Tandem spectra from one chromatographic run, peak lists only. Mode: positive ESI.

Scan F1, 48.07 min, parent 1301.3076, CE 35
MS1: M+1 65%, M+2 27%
Product m/z: 514.441 681.303 816.452 842.560 920.280 1187.989 1189.491 1190.806 1191.646 1284.873 1285.704
RelativeIntensity: 0.339 0.413 0.391 0.156 0.735 0.546 1.000 0.285 0.339 0.783 0.247

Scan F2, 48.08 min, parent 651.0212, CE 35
Product m/z: 271.083 313.170 403.221 433.160 475.186 519.148 565.172
RelativeIntensity: 1.000 0.011 0.021 0.043 0.028 0.603 0.049

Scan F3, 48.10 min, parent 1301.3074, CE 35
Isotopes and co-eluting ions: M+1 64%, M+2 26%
Product m/z: 1021.981 1047.751 1257.787
RelativeIntensity: 0.660 0.296 1.000

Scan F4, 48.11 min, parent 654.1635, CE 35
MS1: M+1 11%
Product m/z: 271.085 272.099 273.088 274.094 314.257 403.117 404.166 405.366 433.196 434.169 435.213 475.086 476.175 477.167 503.227 519.203 520.174 521.191 522.285 566.560 567.201 568.238 609.164 635.155
RelativeIntensity: 0.901 0.759 0.619 0.072 0.012 0.018 0.016 0.032 0.018 0.033 0.052 0.018 0.019 0.057 0.025 0.198 0.264 1.000 0.151 0.036 0.086 0.022 0.017 0.015

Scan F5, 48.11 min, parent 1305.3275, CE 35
Product m/z: 1250.581 1302.991
RelativeIntensity: 1.000 0.447

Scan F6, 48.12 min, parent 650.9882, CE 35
Product m/z: 271.061 313.271 403.155 433.122 475.176 501.179 519.220 565.186
RelativeIntensity: 1.000 0.012 0.020 0.061 0.035 0.012 0.597 0.053

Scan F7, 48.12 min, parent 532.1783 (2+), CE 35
Product m/z: 178.922 291.971 308.183 323.136 345.202 377.105 394.479 403.292 407.282 416.335 430.192 431.326 440.757 449.687 450.411 451.392 458.829 467.751 485.435 486.263 494.706 495.424 509.403 514.332 523.126 609.285 738.446 787.503
RelativeIntensity: 0.037 0.030 0.093 0.027 0.027 0.023 0.039 0.121 0.034 0.119 0.032 0.029 0.030 0.103 0.054 0.039 0.446 1.000 0.025 0.033 0.113 0.036 0.022 0.074 0.079 0.037 0.024 0.067

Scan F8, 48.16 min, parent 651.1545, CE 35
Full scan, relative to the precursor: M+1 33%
Product m/z: 271.069 403.237 433.070 475.258 501.097 519.147 565.082 607.178
RelativeIntensity: 1.000 0.020 0.048 0.030 0.019 0.602 0.065 0.013

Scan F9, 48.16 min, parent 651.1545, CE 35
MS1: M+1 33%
Product m/z: 271.070 272.125 403.211 433.094 434.089 475.106 501.186 519.171 520.237 565.106 566.165
RelativeIntensity: 1.000 0.138 0.026 0.043 0.014 0.032 0.015 0.625 0.114 0.061 0.016

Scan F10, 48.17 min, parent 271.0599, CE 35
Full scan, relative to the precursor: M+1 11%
Product m/z: 91.109 119.026 121.047 145.013 149.032 152.961 155.057 163.012 184.962 187.147 193.075 202.210 203.042 204.013 211.257 225.053 227.259 229.015 229.976 243.079 247.151 248.294 253.187 261.729
RelativeIntensity: 0.023 0.081 0.078 0.086 0.031 1.000 0.018 0.047 0.040 0.035 0.010 0.010 0.128 0.012 0.053 0.257 0.012 0.236 0.035 0.105 0.039 0.020 0.075 0.027

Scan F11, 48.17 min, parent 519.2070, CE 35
Product m/z: 271.090 433.166 475.310 501.126
RelativeIntensity: 1.000 0.176 0.042 0.059

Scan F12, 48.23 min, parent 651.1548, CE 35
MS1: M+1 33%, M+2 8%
Product m/z: 271.087 272.093 403.209 433.128 475.195 476.320 501.121 519.182 520.155 565.193 566.272 633.226
RelativeIntensity: 1.000 0.114 0.022 0.046 0.029 0.010 0.015 0.625 0.119 0.044 0.011 0.011

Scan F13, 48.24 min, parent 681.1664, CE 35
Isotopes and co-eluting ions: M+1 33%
Product m/z: 258.133 286.190 301.114 433.299 463.245 505.235 531.119 549.206 595.141 637.023
RelativeIntensity: 0.020 0.094 1.000 0.028 0.054 0.032 0.017 0.556 0.059 0.011

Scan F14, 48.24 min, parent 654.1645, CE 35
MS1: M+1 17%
Product m/z: 271.094 272.091 273.063 274.141 403.187 404.154 405.266 433.148 434.225 435.213 475.160 476.039 477.178 478.189 503.240 519.151 520.156 521.134 522.206 566.342 567.167 568.108 609.272 635.290
RelativeIntensity: 0.948 0.735 0.616 0.048 0.012 0.013 0.029 0.031 0.044 0.060 0.017 0.014 0.055 0.010 0.018 0.140 0.288 1.000 0.152 0.016 0.093 0.018 0.013 0.018

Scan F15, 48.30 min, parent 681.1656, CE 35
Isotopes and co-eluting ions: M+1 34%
Product m/z: 258.132 286.146 301.127 433.142 463.239 505.184 531.201 549.168 595.194
RelativeIntensity: 0.028 0.099 1.000 0.017 0.052 0.040 0.011 0.545 0.078

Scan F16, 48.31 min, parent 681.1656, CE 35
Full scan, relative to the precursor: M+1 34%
Product m/z: 258.105 286.097 287.128 301.138 302.141 433.224 463.131 505.149 506.175 531.147 549.165 550.241 595.181 596.130 663.170
RelativeIntensity: 0.021 0.092 0.020 1.000 0.195 0.020 0.054 0.039 0.016 0.012 0.510 0.139 0.048 0.027 0.013

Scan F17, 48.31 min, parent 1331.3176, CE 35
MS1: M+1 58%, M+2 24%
Product m/z: 425.091 1099.800 1259.676
RelativeIntensity: 0.919 1.000 0.673

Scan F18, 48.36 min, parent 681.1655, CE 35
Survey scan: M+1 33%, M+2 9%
Product m/z: 258.153 286.161 301.115 433.277 463.145 505.188 531.222 549.140 595.084 663.189
RelativeIntensity: 0.027 0.097 1.000 0.017 0.052 0.039 0.014 0.484 0.064 0.011

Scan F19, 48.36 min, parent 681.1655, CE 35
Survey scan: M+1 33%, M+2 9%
Product m/z: 258.109 286.081 287.136 301.101 302.211 433.182 463.130 464.112 505.163 506.147 531.150 549.160 550.250 595.141 596.226 637.221
RelativeIntensity: 0.026 0.090 0.013 1.000 0.155 0.020 0.044 0.019 0.031 0.010 0.010 0.492 0.139 0.081 0.019 0.011

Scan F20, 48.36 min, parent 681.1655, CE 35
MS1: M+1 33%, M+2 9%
Product m/z: 257.982 259.135 286.099 287.133 288.224 301.135 302.128 303.150 433.210 434.204 463.292 464.180 465.170 505.165 506.157 507.233 532.329 549.368 550.217 551.186 595.445 596.197 597.248 638.137 664.158
RelativeIntensity: 0.026 0.027 0.099 0.085 0.017 1.000 0.914 0.142 0.015 0.020 0.033 0.062 0.017 0.015 0.056 0.014 0.020 0.234 0.729 0.149 0.032 0.117 0.037 0.025 0.016

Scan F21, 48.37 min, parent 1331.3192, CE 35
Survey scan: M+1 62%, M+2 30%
Product m/z: 600.637 621.631 662.145 1004.538
RelativeIntensity: 0.284 0.806 1.000 0.512

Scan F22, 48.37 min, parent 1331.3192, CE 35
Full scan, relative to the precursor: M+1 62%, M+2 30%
Product m/z: 1301.254 1314.260
RelativeIntensity: 1.000 0.597

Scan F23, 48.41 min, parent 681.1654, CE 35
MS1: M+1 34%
Product m/z: 258.146 286.090 287.149 301.069 302.185 433.227 463.224 464.163 505.148 531.240 549.164 550.234 595.104 596.170 637.244 663.203
RelativeIntensity: 0.028 0.096 0.014 1.000 0.183 0.015 0.050 0.012 0.033 0.010 0.448 0.125 0.076 0.022 0.015 0.010

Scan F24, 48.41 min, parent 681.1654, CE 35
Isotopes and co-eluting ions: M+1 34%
Product m/z: 258.119 259.093 286.145 287.187 288.134 301.170 302.153 303.102 434.169 463.359 464.179 465.111 505.264 506.194 507.117 531.154 532.163 549.318 550.196 551.306 595.077 596.124 597.124 638.462 664.132 665.102
RelativeIntensity: 0.028 0.021 0.095 0.083 0.014 0.989 1.000 0.173 0.019 0.037 0.063 0.019 0.019 0.054 0.014 0.011 0.034 0.224 0.746 0.207 0.019 0.120 0.049 0.021 0.018 0.013

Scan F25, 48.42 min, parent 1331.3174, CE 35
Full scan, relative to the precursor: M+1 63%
Product m/z: 1287.063 1305.195
RelativeIntensity: 1.000 0.837

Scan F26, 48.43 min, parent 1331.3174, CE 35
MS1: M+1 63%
Product m/z: 795.816 894.252 1133.343 1177.257 1184.387 1187.793 1194.568 1302.688 1313.483
RelativeIntensity: 0.247 0.404 0.383 0.172 0.995 0.207 1.000 0.274 0.567

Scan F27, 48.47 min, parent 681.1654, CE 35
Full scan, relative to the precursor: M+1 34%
Product m/z: 258.122 259.144 286.112 287.223 288.155 301.131 302.128 303.136 344.209 434.300 463.242 464.225 465.122 505.121 506.186 507.229 532.261 533.209 549.350 550.213 551.304 595.530 596.238 597.317 638.153 664.237 665.428
RelativeIntensity: 0.029 0.025 0.123 0.082 0.024 1.000 0.985 0.204 0.012 0.022 0.035 0.067 0.018 0.017 0.041 0.024 0.014 0.011 0.264 0.674 0.204 0.036 0.089 0.042 0.024 0.022 0.010

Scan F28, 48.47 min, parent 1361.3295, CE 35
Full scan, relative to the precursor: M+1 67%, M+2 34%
Product m/z: 593.525
RelativeIntensity: 1.000

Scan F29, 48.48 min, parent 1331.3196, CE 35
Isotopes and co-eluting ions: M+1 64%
Product m/z: 553.627 1270.732 1287.740 1313.732 1316.222
RelativeIntensity: 0.428 0.082 0.307 0.158 1.000

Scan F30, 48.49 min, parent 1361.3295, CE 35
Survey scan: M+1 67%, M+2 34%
Product m/z: 532.359 881.939 1024.212 1056.634 1239.128 1268.362 1317.740 1343.180
RelativeIntensity: 0.268 0.315 0.809 0.343 0.563 1.000 0.467 0.204

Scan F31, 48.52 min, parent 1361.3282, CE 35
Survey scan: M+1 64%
Product m/z: 603.471 1198.401 1263.866 1317.054 1342.624
RelativeIntensity: 0.275 0.311 0.655 1.000 0.978

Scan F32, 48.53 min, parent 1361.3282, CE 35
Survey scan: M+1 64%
Product m/z: 933.787 1185.258 1207.714 1289.414 1343.754
RelativeIntensity: 0.389 1.000 0.462 0.186 0.381

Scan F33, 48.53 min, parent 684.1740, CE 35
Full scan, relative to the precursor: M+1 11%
Product m/z: 258.051 259.014 260.065 286.097 287.085 288.111 301.147 302.132 303.127 304.199 433.164 434.190 435.192 463.128 464.203 465.201 506.258 507.173 533.274 549.271 550.317 551.215 552.169 596.161 597.189 598.140 639.254 665.336
RelativeIntensity: 0.032 0.022 0.017 0.088 0.079 0.065 1.000 0.786 0.716 0.089 0.017 0.019 0.023 0.031 0.040 0.057 0.025 0.054 0.022 0.148 0.301 0.898 0.155 0.029 0.123 0.032 0.024 0.023

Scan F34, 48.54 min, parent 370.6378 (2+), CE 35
Product m/z: 130.059 144.986 173.125 201.087 257.093 274.064 275.177 278.796 283.132 283.781 297.201 306.259 330.287 333.379 339.147 339.818 352.477 353.284 361.665 362.448 431.145 448.165 449.284 466.254 467.271 468.285 611.342 612.383
RelativeIntensity: 0.120 0.309 0.105 0.165 0.039 0.390 0.359 0.047 0.050 0.145 0.059 0.040 0.108 0.083 0.173 0.048 0.083 0.056 0.589 0.738 0.095 0.038 0.122 1.000 0.985 0.117 0.352 0.085

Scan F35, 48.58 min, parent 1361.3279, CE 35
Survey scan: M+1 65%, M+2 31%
Product m/z: 483.434 979.450 1037.600 1243.016 1342.643
RelativeIntensity: 0.361 0.832 0.542 0.985 1.000

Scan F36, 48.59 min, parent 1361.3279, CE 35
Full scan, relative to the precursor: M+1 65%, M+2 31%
Product m/z: 432.743 783.637 946.416 993.497 1260.809 1315.067 1317.729 1325.842
RelativeIntensity: 0.234 0.282 0.909 0.979 1.000 0.699 0.258 0.686

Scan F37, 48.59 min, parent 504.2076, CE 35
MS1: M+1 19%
Product m/z: 144.991 149.094 158.953 162.939 181.019 191.038 251.165 284.767 293.305 302.911 308.309 311.168 320.001 320.936 338.212 338.879 355.735 356.424 368.021 415.881 430.369 431.127 439.390 475.210 479.480 485.516 486.657 494.780
RelativeIntensity: 0.072 0.331 0.053 0.135 0.025 0.090 0.063 0.035 0.023 0.050 0.031 0.073 0.106 1.000 0.042 0.706 0.034 0.038 0.028 0.024 0.070 0.029 0.160 0.025 0.027 0.043 0.315 0.070

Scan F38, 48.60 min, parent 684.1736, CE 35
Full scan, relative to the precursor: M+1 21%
Product m/z: 258.106 259.157 260.177 286.082 287.195 288.170 301.127 302.109 303.145 304.138 433.321 434.355 435.261 463.239 464.232 465.165 506.163 507.216 533.183 549.245 550.166 551.178 552.176 596.132 597.124 598.239 639.352 665.250
RelativeIntensity: 0.035 0.018 0.018 0.103 0.088 0.092 1.000 0.881 0.785 0.102 0.024 0.019 0.030 0.033 0.034 0.066 0.025 0.062 0.017 0.144 0.249 0.847 0.188 0.029 0.140 0.034 0.032 0.040

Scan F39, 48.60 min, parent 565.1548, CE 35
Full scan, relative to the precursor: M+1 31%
Product m/z: 271.119 313.149 317.123 359.196 383.118 403.308 433.098 521.476 529.319 547.125
RelativeIntensity: 1.000 0.012 0.855 0.034 0.011 0.053 0.557 0.012 0.019 0.076

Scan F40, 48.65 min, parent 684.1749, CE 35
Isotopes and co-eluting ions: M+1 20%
Product m/z: 258.131 259.190 260.078 286.126 287.097 288.166 301.149 302.092 303.136 304.162 433.240 434.284 435.222 463.402 464.369 465.212 466.199 507.243 508.226 533.267 549.194 550.187 551.183 552.206 596.106 597.188 598.128 665.207
RelativeIntensity: 0.031 0.026 0.024 0.110 0.073 0.073 1.000 0.899 0.706 0.096 0.017 0.024 0.025 0.033 0.028 0.060 0.023 0.056 0.018 0.030 0.161 0.266 0.969 0.208 0.020 0.122 0.030 0.028

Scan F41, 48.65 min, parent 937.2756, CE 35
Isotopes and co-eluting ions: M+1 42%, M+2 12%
Product m/z: 325.283 328.952 368.303 433.768 441.242 450.107 461.311 515.348 523.462 583.715 608.711 625.530 705.506 743.175 745.511 762.908 768.471 803.478 813.231 816.938 825.321 864.486 885.652 892.693 900.865 901.751 918.699 919.537
RelativeIntensity: 0.258 0.598 0.202 0.233 0.214 0.266 0.447 0.292 0.384 0.246 0.245 0.261 0.460 0.609 0.310 0.196 0.356 0.389 0.211 0.546 0.394 0.314 0.217 0.372 0.742 0.256 1.000 0.864

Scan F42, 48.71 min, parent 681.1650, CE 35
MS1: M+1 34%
Product m/z: 258.129 286.134 301.121 343.233 433.100 463.193 505.173 531.182 549.190 595.178 663.077
RelativeIntensity: 0.024 0.095 1.000 0.017 0.020 0.053 0.039 0.018 0.531 0.061 0.012

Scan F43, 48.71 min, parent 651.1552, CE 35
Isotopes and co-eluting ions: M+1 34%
Product m/z: 271.092 403.334 433.212 475.219 501.247 519.149 565.180
RelativeIntensity: 1.000 0.021 0.058 0.034 0.012 0.604 0.056

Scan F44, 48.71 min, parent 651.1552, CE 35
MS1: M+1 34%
Product m/z: 271.086 272.135 313.205 403.251 433.152 475.150 501.091 519.160 520.228 565.164 607.261 633.154
RelativeIntensity: 1.000 0.137 0.011 0.026 0.055 0.029 0.018 0.641 0.129 0.059 0.014 0.011

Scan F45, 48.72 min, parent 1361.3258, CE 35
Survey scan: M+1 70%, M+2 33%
Product m/z: 458.063 929.280 1114.765 1221.947 1338.901 1353.708
RelativeIntensity: 0.125 0.079 0.225 1.000 0.289 0.166

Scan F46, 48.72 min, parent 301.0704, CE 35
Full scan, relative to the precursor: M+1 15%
Product m/z: 286.090 287.136
RelativeIntensity: 1.000 0.141

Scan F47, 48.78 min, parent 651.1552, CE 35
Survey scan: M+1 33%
Product m/z: 271.087 313.079 403.221 433.161 475.213 501.226 519.273 565.155
RelativeIntensity: 1.000 0.013 0.028 0.053 0.027 0.016 0.610 0.051

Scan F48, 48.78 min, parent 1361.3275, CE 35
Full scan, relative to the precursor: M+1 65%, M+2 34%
Product m/z: 678.188 949.331 1097.085 1221.807 1318.438 1336.829
RelativeIntensity: 0.067 0.200 0.100 0.974 0.214 1.000

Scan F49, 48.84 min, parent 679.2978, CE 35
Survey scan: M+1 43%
Product m/z: 337.181 389.378 401.306 433.007 438.311 453.364 464.331 473.713 476.211 490.213 508.162 510.273 516.567 522.205 526.468 587.228 603.527 611.455 619.364 629.354 635.152 643.354 647.322 661.448
RelativeIntensity: 0.022 0.011 0.036 0.015 0.011 0.012 0.136 0.013 0.014 0.120 0.035 0.011 0.015 0.310 0.012 0.030 0.022 0.051 0.030 0.143 0.012 0.061 1.000 0.034

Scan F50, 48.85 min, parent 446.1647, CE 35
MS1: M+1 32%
Product m/z: 144.980 149.090 153.000 173.074 181.060 189.048 193.144 205.096 223.034 231.035 247.069 248.093 266.104 271.178 289.102 307.104 371.979 372.770 375.187 380.864 381.717 392.473 393.101 411.044 428.240 428.917 436.233 437.212
RelativeIntensity: 0.052 0.054 0.086 0.059 0.634 0.090 0.056 1.000 0.059 0.059 0.732 0.082 0.092 0.130 0.616 0.057 0.073 0.197 0.200 0.111 0.077 0.051 0.575 0.082 0.104 0.132 0.076 0.640

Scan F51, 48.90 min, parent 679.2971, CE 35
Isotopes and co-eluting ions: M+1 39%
Product m/z: 315.253 337.178 371.390 401.247 433.192 464.265 490.340 508.207 514.327 522.228 587.389 603.413 611.422 619.266 629.280 643.322 647.288 661.365
RelativeIntensity: 0.010 0.013 0.015 0.046 0.010 0.133 0.113 0.086 0.018 0.309 0.018 0.047 0.050 0.025 0.121 0.058 1.000 0.038

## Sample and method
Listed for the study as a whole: Petroselinum crispum, blank sample
Acquired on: LTQ-FT (Thermo Fisher Scientific)
Sample: organism: Petroselinum crispum; treatment: cultivation shelf grown; cultivar: Paramount; tissue: root
Data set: LC-MS analysis of parsley
